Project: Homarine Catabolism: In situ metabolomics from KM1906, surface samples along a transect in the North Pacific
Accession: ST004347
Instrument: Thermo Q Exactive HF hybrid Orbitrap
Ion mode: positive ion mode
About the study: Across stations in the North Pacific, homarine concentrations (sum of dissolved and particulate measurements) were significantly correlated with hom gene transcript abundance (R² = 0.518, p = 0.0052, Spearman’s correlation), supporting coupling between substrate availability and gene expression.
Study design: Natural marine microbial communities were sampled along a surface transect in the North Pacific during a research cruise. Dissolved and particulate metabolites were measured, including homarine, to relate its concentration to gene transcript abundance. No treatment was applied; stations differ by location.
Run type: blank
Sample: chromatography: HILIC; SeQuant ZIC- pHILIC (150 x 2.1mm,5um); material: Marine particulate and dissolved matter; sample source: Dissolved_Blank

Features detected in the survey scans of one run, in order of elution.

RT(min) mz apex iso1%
5.16 249.185 1.9e4 -
5.16 241.004 1.6e4 -
5.16 494.030 1.4e4 -
5.17 77.039 2.7e4 -
5.17 105.070 1.4e4 -
5.19 134.090 3.6e4 -
5.20 117.066 2.4e4 -
5.20 230.085 1.7e4 -
5.20 133.064 1.7e4 -
5.20 275.278 1.5e4 -
5.20 88.022 1.4e4 -
5.22 65.027 1.6e4 -
5.22 134.118 1.6e4 -
5.22 202.217 1.6e4 -
5.22 136.112 1.4e4 -
5.22 316.321 1.4e4 -
5.23 135.096 5.9e4 -
5.23 207.018 5.5e4 -
5.23 114.067 2.4e4 -
5.23 225.135 2.4e4 -
5.23 318.939 1.9e4 -
5.23 186.149 1.8e4 -
5.23 150.092 1.7e4 -
5.23 533.281 1.7e4 -
5.23 188.128 1.6e4 -
5.23 125.096 1.5e4 -
5.25 192.945 7.2e4 -
5.25 105.034 1.9e4 -
5.25 140.082 1.9e4 -
5.25 189.149 1.8e4 -
5.25 371.327 1.8e4 -
5.25 153.077 1.4e4 -
5.26 98.985 6.7e4 -
5.26 158.097 2.1e4 -
5.26 111.081 1.9e4 -
5.26 330.264 1.7e4 -
5.26 115.087 1.7e4 -
5.26 184.038 1.6e4 -
5.26 228.123 1.5e4 -
5.28 403.916 2.9e4 -
5.28 334.311 1.8e4 -
5.28 127.112 1.6e4 -
5.29 256.264 7.0e4 -
5.29 161.096 6.0e4 -
5.29 123.941 2.9e4 -
5.29 176.128 2.7e4 -
5.29 199.054 2.3e4 -
5.29 184.003 2.2e4 -
5.31 195.088 3.1e4 -
5.31 302.306 2.7e4 -
5.31 362.900 2.7e4 -
5.31 126.128 1.8e4 -
5.32 98.090 7.0e4 -
5.32 336.326 6.2e4 -
5.32 213.094 2.3e4 -
5.32 578.191 2.2e4 -
5.32 136.076 1.8e4 -
5.34 277.922 4.9e4 -
5.35 98.057 6.7e4 -
5.35 93.041 5.7e4 -
5.35 420.332 4.0e4 -
5.35 193.134 3.5e4 -
5.35 140.011 3.0e4 -
5.37 475.298 3.1e4 -
5.37 366.373 2.3e4 -
5.37 104.107 2.3e4 -
5.38 256.166 4.5e4 -
5.38 228.232 4.5e4 -
5.38 219.048 3.5e4 -
5.38 680.481 3.0e4 -
5.38 262.144 2.9e4 -
5.38 160.133 2.8e4 -
5.38 109.076 2.7e4 -
5.38 116.053 2.6e4 -
5.38 241.004 2.4e4 -
5.38 123.983 1.9e4 -
5.40 178.078 4.6e4 -
5.40 248.164 3.0e4 -
5.40 284.295 2.8e4 -
5.40 385.976 2.7e4 -
5.40 199.049 2.2e4 -
5.40 113.060 2.2e4 -
5.40 171.102 2.2e4 -
5.40 142.004 2.2e4 -
5.41 251.985 2.8e4 -
5.41 60.058 2.8e4 -
5.41 185.118 2.2e4 -
5.43 141.509 4.2e4 -
5.43 172.097 3.6e4 -
5.43 197.097 3.4e4 -
5.43 154.044 2.7e4 -
5.43 66.035 2.4e4 -
5.44 208.170 2.2e4 -
5.46 187.127 4.1e4 -
5.46 378.906 3.8e4 -
5.46 198.128 3.2e4 -
5.46 150.027 3.1e4 -
5.46 304.248 2.2e4 -
5.47 148.994 4.9e4 -
5.47 155.082 4.1e4 -
5.47 355.368 4.0e4 -
5.47 150.085 2.6e4 -
5.47 75.094 2.4e4 -
5.49 131.043 6.3e4 -
5.49 169.097 6.0e4 -
5.49 154.119 5.1e4 -
5.49 82.053 4.1e4 -
5.49 148.112 2.8e4 -
5.49 101.071 2.6e4 -
5.49 456.884 2.5e4 -
5.49 140.950 2.1e4 -
5.50 358.201 5.8e4 -
5.50 536.166 3.5e4 -
5.50 79.042 2.3e4 -
5.50 123.892 1.9e4 -
5.52 340.268 5.7e4 -
5.52 230.248 5.5e4 -
5.52 141.162 4.8e4 -
5.52 260.151 3.5e4 -
5.52 166.080 3.1e4 -
5.52 96.056 2.7e4 -
5.52 360.181 2.5e4 -
5.53 152.047 6.5e4 -
5.53 285.200 5.6e4 -
5.53 212.074 5.1e4 -
5.53 399.109 5.0e4 -
5.53 288.290 3.7e4 -
5.53 371.327 2.1e4 -
5.55 136.101 3.1e4 -
5.55 206.140 3.1e4 -
5.55 335.978 2.8e4 -
5.55 225.135 2.7e4 -
5.55 388.212 1.7e4 -
5.56 111.067 2.2e4 -
5.58 226.160 6.7e4 -
5.58 182.109 5.5e4 -
5.58 319.055 5.4e4 -
5.58 227.287 4.3e4 -
5.58 107.086 3.6e4 -
5.58 186.197 3.0e4 -
5.59 318.028 2.7e4 -
5.61 91.030 6.6e4 -
5.61 250.051 3.1e4 -
5.64 180.096 5.9e4 -
5.65 66.035 3.6e4 -
5.67 133.084 5.5e4 -
5.67 151.091 5.4e4 -
5.67 424.264 5.1e4 -
5.67 114.105 2.4e4 -
5.69 140.640 5.9e4 -
5.69 708.513 4.1e4 -
5.70 227.284 4.8e4 -
5.70 96.077 4.6e4 -
5.70 159.030 3.5e4 -
5.70 138.055 3.1e4 -
5.70 186.197 3.0e4 -
5.70 123.892 1.9e4 -
5.72 78.035 4.0e4 -
5.72 353.936 3.8e4 -
5.72 332.186 3.6e4 -
5.72 286.213 3.3e4 -
5.72 244.264 2.9e4 -
5.72 680.480 2.9e4 -
5.72 202.180 2.8e4 -
5.72 209.013 2.3e4 -
5.73 250.051 3.6e4 -
5.73 141.197 2.2e4 -
5.73 75.094 2.1e4 -
5.75 155.082 2.9e4 -
5.75 151.097 2.7e4 -
5.76 99.092 2.6e4 -
5.76 97.065 2.4e4 -
5.78 141.510 5.3e4 -
5.78 436.343 4.6e4 -
5.78 357.099 3.8e4 -
5.78 340.349 3.4e4 -
5.78 166.086 2.4e4 -
5.79 155.107 2.0e4 -
5.79 356.881 1.8e4 -
5.81 172.153 3.9e4 -
5.82 234.185 4.8e4 -
5.82 121.072 3.4e4 -
5.82 148.112 2.8e4 -
5.84 369.135 5.2e4 -
5.84 105.045 4.0e4 -
5.84 164.136 2.9e4 -
5.84 155.118 2.6e4 -
5.84 105.034 2.6e4 -
5.84 84.058 2.3e4 -
5.85 133.106 3.2e4 -
5.85 188.128 2.3e4 -
5.85 128.071 1.8e4 -
5.85 275.278 1.7e4 -
5.85 160.023 1.7e4 -
5.87 127.125 3.3e4 -
5.87 216.067 1.6e4 -
5.88 420.332 3.7e4 -
5.88 236.113 2.9e4 -
5.88 111.081 2.7e4 -
5.88 332.186 2.6e4 -
5.88 360.181 2.6e4 -
5.90 173.130 3.5e4 -
5.90 89.060 1.6e4 -
5.90 350.327 1.5e4 -
5.91 89.080 5.4e4 -
5.91 428.276 1.8e4 -
5.93 552.871 2.0e4 -
5.93 278.212 1.6e4 -
5.94 199.049 1.9e4 -
5.94 120.081 1.8e4 -
5.94 128.144 1.8e4 -
5.94 62.037 1.7e4 -
5.94 306.181 1.6e4 -
5.94 322.910 1.4e4 -
5.96 289.249 3.3e4 -
5.96 193.134 2.9e4 -
5.96 132.121 2.3e4 -
5.96 709.516 2.3e4 -
5.96 136.076 1.8e4 -
5.96 230.085 1.8e4 -
5.96 216.160 1.7e4 -
5.96 117.103 1.5e4 -
5.96 208.191 1.5e4 -
5.96 148.087 1.4e4 -
5.97 371.327 1.9e4 -
5.97 274.122 1.8e4 -
5.97 384.146 1.8e4 -
5.97 156.102 1.5e4 -
5.99 102.067 4.6e4 -
5.99 278.203 2.0e4 -
5.99 304.248 1.7e4 -
5.99 143.107 1.7e4 -
5.99 183.102 1.5e4 -
5.99 139.075 1.4e4 -
6.00 195.027 5.5e4 -
6.00 302.305 2.3e4 -
6.00 340.349 1.9e4 -
6.00 251.985 1.7e4 -
6.00 229.199 1.6e4 -
6.00 105.070 1.5e4 -
6.02 352.047 2.4e4 -
6.02 68.050 2.2e4 -
6.02 493.328 2.2e4 -
6.02 114.067 2.2e4 -
6.02 101.080 1.5e4 -
6.04 85.051 1.4e4 -
6.04 195.138 1.4e4 -
6.05 140.143 2.6e4 -
6.05 243.207 2.3e4 -
6.07 339.088 2.0e4 -
6.07 258.929 2.0e4 -
6.10 318.028 3.1e4 -
6.11 208.170 1.9e4 -
6.11 180.952 1.7e4 -
6.13 155.082 3.1e4 -
6.13 318.300 1.9e4 -
6.13 211.169 1.6e4 -
6.13 240.232 1.6e4 -
6.14 140.959 6.7e4 -
6.14 216.033 3.0e4 -
6.14 343.154 2.0e4 -
6.14 228.123 1.7e4 -
6.14 127.112 1.7e4 -
6.14 139.112 1.6e4 -
6.14 288.254 1.6e4 -
6.16 164.035 2.0e4 -
6.16 183.149 1.8e4 -
6.16 211.097 1.7e4 -
6.16 164.971 1.4e4 -
6.19 125.091 5.8e4 -
6.19 225.937 1.8e4 -
6.19 132.066 1.7e4 -
6.19 227.282 1.5e4 -
6.19 304.176 1.4e4 -
6.21 438.380 1.6e4 -
6.22 343.296 5.7e4 -
6.22 122.060 1.8e4 -
6.22 113.079 1.5e4 -
6.24 475.298 2.2e4 -
6.24 143.107 1.7e4 -
6.25 230.085 1.4e4 -
6.27 178.123 2.4e4 -
6.27 304.248 1.4e4 -
6.29 77.039 2.5e4 -
6.29 399.395 2.2e4 -
6.29 338.056 1.8e4 -
6.29 355.935 1.6e4 -
6.29 252.159 1.4e4 -
6.30 313.176 2.7e4 -
6.30 334.311 1.6e4 -
6.30 160.133 1.6e4 -
6.30 129.091 1.5e4 -
6.32 174.113 2.2e4 -
6.32 366.373 1.4e4 -
6.33 248.164 2.8e4 -
6.33 146.081 1.6e4 -
6.33 126.128 1.4e4 -
6.35 290.269 5.6e4 -
6.35 312.229 2.3e4 -
6.35 230.065 1.4e4 -
6.35 164.971 1.4e4 -
6.38 181.015 2.0e4 -
6.38 401.888 1.6e4 -
6.40 109.065 1.6e4 -
6.41 148.035 1.6e4 -
6.41 249.185 1.5e4 -
6.41 185.117 1.4e4 -
6.43 262.144 2.0e4 -
6.43 300.885 1.8e4 -
6.43 211.097 1.4e4 -
6.45 211.108 5.0e4 -
6.45 111.081 1.4e4 -
6.46 148.039 2.7e4 -
6.46 185.154 1.7e4 -
6.48 188.032 2.9e4 -
6.48 322.910 2.0e4 -
6.48 319.055 1.9e4 -
6.48 179.064 1.8e4 -
6.48 262.238 1.7e4 -
6.48 256.059 1.4e4 -
6.49 188.092 2.8e4 -
6.49 68.050 2.3e4 -
6.49 158.081 1.4e4 -
6.51 315.301 4.6e4 -
6.51 150.128 1.5e4 -
6.51 125.060 1.5e4 -
6.52 212.074 6.5e4 -
6.52 166.050 5.7e4 -
6.52 96.056 5.4e4 -
6.52 69.045 4.9e4 -
6.52 85.051 4.8e4 -
6.52 120.056 4.7e4 -
6.52 107.061 3.8e4 -
6.52 84.056 3.1e4 -
6.52 106.066 2.7e4 -
6.52 159.022 2.5e4 -
6.52 126.078 2.4e4 -
6.52 144.081 2.2e4 -
6.52 117.103 2.2e4 -
6.52 120.081 2.0e4 -
6.52 139.112 1.6e4 -
6.52 122.072 1.6e4 -
6.52 121.040 1.5e4 -
6.54 91.051 3.5e4 -
6.54 111.067 3.1e4 -
6.54 141.983 1.9e4 -
6.54 136.062 1.8e4 -
6.54 415.211 1.4e4 -
6.55 73.040 1.9e4 -
6.55 358.234 1.5e4 -
6.55 157.170 1.4e4 -
6.57 243.055 2.4e4 -
6.57 142.086 2.4e4 -
6.57 189.149 1.9e4 -
6.57 71.050 1.7e4 -
6.57 108.045 1.6e4 -
6.57 113.060 1.5e4 -
6.59 170.154 2.1e4 -
6.59 202.217 2.0e4 -
6.59 227.283 1.6e4 -
6.60 105.070 2.2e4 -
6.60 141.091 2.0e4 -
6.60 199.054 1.9e4 -
6.60 339.088 1.8e4 -
6.60 180.102 1.7e4 -
6.60 148.087 1.7e4 -
6.60 166.086 1.5e4 -
6.60 124.040 1.4e4 -
6.62 137.046 2.6e4 -
6.62 160.097 1.9e4 -
6.62 227.212 1.5e4 -
6.62 188.948 1.4e4 -
6.63 259.170 1.6e4 -
6.63 416.374 1.5e4 -
6.63 158.097 1.5e4 -
6.65 167.107 2.2e4 -
6.65 136.076 1.5e4 -
6.66 251.223 2.1e4 -
6.66 137.107 1.8e4 -
6.66 110.060 1.8e4 -
6.68 217.107 3.5e4 -
6.68 126.066 2.3e4 -
6.68 114.055 2.3e4 -
6.68 399.891 1.9e4 -
6.68 275.176 1.5e4 -
6.68 159.065 1.4e4 -
6.68 191.128 1.4e4 -
6.69 252.160 2.0e4 -
6.69 401.887 1.7e4 -
6.71 128.144 1.6e4 -
6.71 129.066 1.4e4 -
6.73 304.248 1.9e4 -
6.73 163.017 1.7e4 -
6.74 269.057 4.7e4 -
6.74 261.955 1.7e4 -
6.74 140.082 1.6e4 -
6.74 111.081 1.6e4 -
6.74 350.327 1.4e4 -
6.76 112.095 5.0e4 -
6.76 71.069 2.1e4 -
